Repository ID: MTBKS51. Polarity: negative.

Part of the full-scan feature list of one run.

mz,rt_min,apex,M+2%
1152.010,1.39,4.5e1,-
1132.005,1.39,4.4e1,-
361.036,1.40,1.3e2,-
274.990,1.40,4.9e1,-
362.023,1.41,6.5e1,-
705.066,1.41,5.3e1,-
358.003,1.42,3.1e3,-
1024.148,1.42,4.3e2,38
259.016,1.42,7.4e1,-
718.033,1.43,1.3e2,-
815.989,1.44,4.5e1,-
703.065,1.45,1.9e2,32
361.032,1.45,1.4e2,-
307.080,1.45,7.8e1,-
344.035,1.46,9.2e1,-
308.079,1.46,4.4e1,-
637.111,1.46,4.3e1,-
210.089,1.47,4.9e1,-
306.075,1.48,5.0e2,-
665.109,1.48,1.3e2,-
254.080,1.48,9.3e1,-
128.035,1.48,5.5e1,-
288.070,1.48,5.0e1,-
689.080,1.48,4.7e1,-
272.089,1.49,1.4e2,-
666.084,1.49,1.2e2,-
667.087,1.49,8.8e1,-
143.046,1.49,6.2e1,-
288.065,1.49,5.5e1,-
540.054,1.55,2.5e2,-
137.009,1.55,4.7e1,-
1021.136,1.56,1.2e2,-
1021.146,1.57,1.1e2,-
456.950,1.57,9.9e1,-
362.029,1.57,6.1e1,-
742.031,1.62,4.5e1,-
248.850,1.62,4.9e1,-
740.042,1.62,4.6e1,-
345.913,1.63,5.7e1,-
456.946,1.64,1.2e2,-
757.014,1.65,3.3e2,15
428.955,1.66,5.7e1,-
357.993,1.67,3.1e3,-
755.016,1.68,9.7e2,-
1130.018,1.68,3.1e2,-
1129.014,1.68,1.5e2,-
743.011,1.68,4.7e1,-
1114.048,1.68,4.5e1,-
359.023,1.69,1.6e3,-
717.061,1.69,2.3e2,24
1132.021,1.69,1.9e2,38
690.017,1.69,1.7e2,-
362.033,1.69,9.1e1,-
116.018,1.69,7.9e1,-
527.965,1.69,4.9e1,-
360.018,1.70,1.5e3,-
769.972,1.70,5.9e2,27
437.985,1.70,2.3e2,-
741.025,1.70,2.0e2,-
161.987,1.70,1.5e2,-
526.946,1.70,8.4e1,-
248.847,1.70,7.1e1,-
868.950,1.70,5.2e1,-
227.023,1.70,4.8e1,-
767.972,1.70,4.7e1,-
358.595,1.71,3.3e2,-
358.474,1.71,2.8e2,-
739.042,1.71,1.9e2,-
1131.023,1.71,1.6e2,-
248.852,1.71,7.8e1,-
361.040,1.72,1.8e2,-
259.013,1.72,1.7e2,-
274.991,1.72,1.1e2,-
637.103,1.72,5.7e1,-
526.950,1.73,8.1e1,-
330.121,1.84,1.1e2,-
763.213,1.87,1.3e2,-
306.081,1.89,4.6e1,-
649.098,1.89,4.3e1,-
611.141,1.89,7.1e2,15
665.063,1.89,7.3e1,-
513.148,1.90,1.7e2,9
612.142,1.90,1.7e2,-
664.052,1.90,7.2e1,-
1241.394,1.94,5.5e1,-
515.161,1.97,1.5e2,-
763.218,1.98,1.3e2,-
645.183,1.98,1.3e2,-
647.202,2.01,1.1e2,-
685.187,2.06,1.1e2,-
500.142,2.23,1.2e2,-
373.046,2.29,2.9e2,-
470.963,2.29,4.9e1,-
372.037,2.30,1.5e3,-
374.042,2.30,2.4e2,-
536.113,2.32,3.0e2,15
137.010,2.37,4.5e1,-
464.076,2.39,1.2e2,-
482.066,2.39,5.9e1,-
483.058,2.40,5.2e1,-
224.056,2.41,2.1e2,-
163.039,2.41,4.7e1,-
358.028,2.41,4.4e1,-
179.038,2.42,2.2e2,-
383.044,2.43,5.2e1,-
341.093,2.44,2.4e2,-
303.071,2.46,1.7e2,-
147.046,2.56,4.8e1,-
477.032,2.57,1.4e2,-
338.089,2.57,1.2e2,-
164.069,2.57,7.2e1,-
122.025,2.57,6.0e1,-
406.026,2.58,1.2e3,18
479.040,2.58,2.1e2,-
463.047,2.58,1.9e2,-
422.027,2.59,1.9e2,-
382.100,2.66,1.5e2,-
374.059,2.68,2.4e2,-
322.095,2.69,1.1e2,-
218.102,2.71,5.4e1,-
727.190,2.72,4.8e1,-
138.056,2.77,8.4e1,-
404.005,2.83,1.6e2,-
572.085,2.83,1.1e2,-
478.087,2.87,7.5e2,18
353.101,2.88,8.6e1,-
727.192,2.97,3.2e2,11
386.059,2.98,1.6e2,-
408.043,3.09,5.0e1,-
436.043,3.13,6.4e1,-
420.051,3.14,4.7e1,-
323.134,3.16,3.2e2,-
324.143,3.16,5.4e1,-
286.065,3.21,2.1e2,-
624.044,3.21,1.0e2,-
429.986,3.21,1.0e2,-
153.018,3.21,9.2e1,-
371.098,3.22,1.4e2,-
161.081,3.22,1.1e2,-
137.016,3.23,6.4e1,-
203.081,3.23,5.7e1,-
388.073,3.28,5.5e1,-
551.177,3.30,8.3e1,-
591.021,3.38,2.0e2,-
493.098,3.39,1.7e3,-
494.101,3.39,1.5e3,-
428.105,3.39,1.6e2,-
496.107,3.39,1.2e2,-
940.173,3.40,2.4e2,39
895.109,3.40,2.2e2,-
545.979,3.40,1.7e2,-
993.084,3.40,1.3e2,-
919.086,3.40,9.1e1,-
918.107,3.40,4.9e1,-
545.017,3.40,4.7e1,-
448.050,3.41,2.5e3,-
449.040,3.41,1.7e3,-
450.051,3.41,3.0e2,-
388.075,3.41,2.7e2,-
479.046,3.41,2.3e2,-
948.032,3.41,2.3e2,-
447.687,3.41,1.3e2,-
949.022,3.41,1.1e2,-
817.160,3.41,9.2e1,-
290.988,3.41,5.4e1,-
933.063,3.41,5.3e1,-
1397.104,3.41,5.3e1,-
463.053,3.42,9.6e1,-
451.053,3.43,2.3e2,-
417.103,3.43,3.3e2,-
137.020,3.43,1.5e2,-
537.200,3.43,4.3e1,-
223.059,3.44,6.4e2,-
385.115,3.44,2.7e2,-
224.066,3.44,9.1e1,-
530.036,3.44,7.8e1,-
208.041,3.44,5.0e1,-
160.037,3.50,6.8e1,-
388.075,3.52,3.1e2,-
446.116,3.54,7.9e1,-
755.205,3.56,1.6e2,-
455.097,3.56,5.5e1,-
275.155,3.59,5.1e1,-
496.058,3.59,4.6e1,-
502.048,3.69,6.7e1,-
247.059,3.69,6.6e1,-
508.097,3.70,1.3e2,-
739.205,3.75,4.5e3,10
838.131,3.75,2.0e2,-
839.134,3.75,1.7e2,-
1134.321,3.75,5.4e1,-
857.156,3.75,5.3e1,-
1086.313,3.75,6.3e1,-
223.061,3.75,4.6e1,-
444.001,3.76,6.3e1,-
450.056,3.80,6.7e1,-
434.061,3.80,5.0e1,-
811.300,3.82,6.1e1,-
530.038,3.83,4.2e2,-
795.195,3.83,9.3e1,-
